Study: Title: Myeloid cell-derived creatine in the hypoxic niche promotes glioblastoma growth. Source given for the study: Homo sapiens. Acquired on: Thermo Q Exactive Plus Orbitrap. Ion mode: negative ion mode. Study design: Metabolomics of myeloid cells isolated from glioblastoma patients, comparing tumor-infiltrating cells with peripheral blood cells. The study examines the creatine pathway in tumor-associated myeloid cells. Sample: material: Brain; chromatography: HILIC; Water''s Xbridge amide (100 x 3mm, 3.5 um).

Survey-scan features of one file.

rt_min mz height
15.31 287.110 5.4e5
15.31 247.166 5.3e5
15.31 313.186 4.9e5
15.31 205.119 4.4e5
15.31 145.078 3.7e5
15.31 351.160 3.7e5
15.31 99.093 3.2e5
15.31 253.217 3.1e5
15.31 333.251 3.1e5
15.31 131.046 2.8e5
15.31 215.015 2.6e5
15.31 180.041 2.4e5
15.31 188.951 2.3e5
15.31 227.005 1.9e5
15.31 303.088 1.8e5
15.31 187.097 1.6e5
15.35 291.204 3.2e6
15.35 83.025 1.4e6
15.35 227.101 1.3e6
15.35 329.160 1.1e6
15.35 159.114 1.1e6
15.35 154.062 8.4e5
15.35 127.015 5.0e5
15.35 265.122 4.9e5
15.35 196.025 3.6e5
15.35 197.049 3.1e5
15.35 373.195 3.0e5
15.35 167.877 2.9e5
15.35 180.038 2.3e5
15.35 191.104 2.1e5
15.35 96.976 2.1e5
15.35 157.051 1.9e5
15.35 159.066 1.6e5
15.38 145.283 6.1e5
15.38 145.089 6.1e5
15.38 144.913 5.1e5
15.38 128.072 4.3e5
15.38 229.059 3.6e5
15.38 181.075 3.5e5
15.38 241.092 2.2e5
